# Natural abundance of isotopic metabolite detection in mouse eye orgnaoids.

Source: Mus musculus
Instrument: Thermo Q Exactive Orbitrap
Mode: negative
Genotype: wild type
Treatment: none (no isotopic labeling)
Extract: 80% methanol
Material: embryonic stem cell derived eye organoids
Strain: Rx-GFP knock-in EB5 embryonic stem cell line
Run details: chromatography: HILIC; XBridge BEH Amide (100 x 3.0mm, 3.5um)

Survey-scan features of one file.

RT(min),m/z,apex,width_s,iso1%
2.05,89.0220,5.2e5,8,-
2.23,141.0117,9.7e4,21,-
2.26,119.0348,4.4e5,7,-
2.26,71.0139,3.2e5,82,-
2.26,98.0256,2.1e5,59,-
2.26,68.0141,1.8e5,49,9
2.26,96.0098,1.7e5,22,-
2.26,101.0249,1.5e5,94,-
2.26,85.0299,1.1e5,37,-
2.26,82.0301,9.5e4,94,-
2.26,89.0194,9.1e4,19,-
2.26,124.0015,8.5e4,12,-
2.26,123.0483,8.3e4,84,-
2.26,89.0320,4.9e4,9,-
2.29,103.0407,2.7e5,91,-
2.29,244.1131,1.5e5,94,-
2.29,97.0416,6.9e4,51,-
2.32,87.0092,6.4e5,17,3
2.32,89.0022,3.4e5,10,-
2.32,130.0509,9.7e4,17,-
2.32,265.0748,6.5e4,17,-
2.32,94.0304,5.6e4,34,-
2.35,89.0219,7.1e5,29,-
2.35,61.0203,2.3e5,12,-
2.35,88.9359,1.4e5,15,-
2.35,94.0395,7.0e4,56,-
2.38,119.0169,3.3e5,91,5
2.38,89.1132,2.5e5,21,-
2.38,89.0437,9.8e4,14,-
2.38,90.0475,6.3e4,16,-
2.38,130.0821,5.6e4,17,-
2.38,110.0246,5.5e4,53,-
2.40,130.0606,4.1e5,22,-
2.40,202.0259,2.9e5,49,19
2.40,88.9373,1.1e5,7,-
2.40,89.0336,1.0e5,9,-
2.43,236.9920,1.6e5,51,-
2.43,75.0088,1.2e5,96,-
2.43,184.0101,1.1e5,43,19
2.46,91.0509,6.8e5,22,-
2.46,89.0474,3.5e5,9,-
2.46,154.0370,5.6e4,20,-
2.49,223.0498,1.5e5,37,-
2.49,89.0464,1.5e5,9,-
2.49,220.0687,1.2e5,31,-
2.49,343.0374,5.1e4,19,-
2.52,217.0029,4.7e5,37,-
2.52,221.0527,4.5e5,37,-
2.52,203.0230,3.8e5,49,-
2.52,61.0203,2.5e5,10,-
2.52,89.0202,1.4e5,29,-
2.52,231.0358,5.7e4,29,-
2.55,114.0654,5.2e4,51,-
2.60,91.0509,7.9e5,10,-
2.60,298.9429,7.0e4,10,-
2.60,116.0627,6.8e4,27,-
2.60,143.0348,5.0e4,54,-
2.63,88.9371,1.1e5,25,-
2.63,130.0509,1.1e5,15,-
2.66,353.1463,6.3e5,10,17
2.66,89.1133,2.4e5,10,-
2.66,130.0822,7.3e4,31,-
2.66,489.2774,6.9e4,15,43
2.66,60.0190,5.7e4,8,-
2.66,116.0673,5.2e4,44,-
2.69,337.1514,4.9e5,10,19
2.69,89.0362,7.4e4,12,-
2.71,271.1735,1.2e5,12,-
2.71,337.2057,5.1e4,12,-
2.74,116.9724,5.9e5,24,-
2.74,74.0248,3.9e5,44,-
2.74,293.1791,3.8e5,10,10
2.74,319.1586,3.3e5,10,18
2.74,279.1635,3.0e5,10,15
2.74,309.1741,3.0e5,10,19
2.74,89.0466,1.8e5,10,-
2.74,283.0015,8.3e4,14,-
2.74,105.9897,5.4e4,14,-
2.77,131.0906,7.1e5,37,4
2.77,353.2006,1.5e5,10,19
2.77,397.2269,7.9e4,10,-
2.77,113.0485,6.9e4,92,-
2.77,483.0110,6.0e4,10,-
2.77,407.1875,5.2e4,10,-
2.77,243.0694,5.2e4,10,-
2.80,249.1494,1.6e5,8,-
2.80,215.0381,9.3e4,10,-
2.80,393.1720,6.9e4,10,-
2.80,409.1457,6.7e4,8,-
2.80,116.9284,6.6e4,29,-
2.80,653.3038,6.4e4,12,-
2.80,203.0346,5.7e4,12,-
2.80,337.0540,5.5e4,10,-
2.83,168.9893,1.6e5,15,-
2.83,353.0493,5.0e4,12,-
2.86,117.0192,1.8e5,94,-
2.86,122.0246,1.2e5,27,-
2.86,89.0338,1.0e5,22,-
2.86,212.9791,7.5e4,10,-
2.86,92.0381,7.0e4,24,-
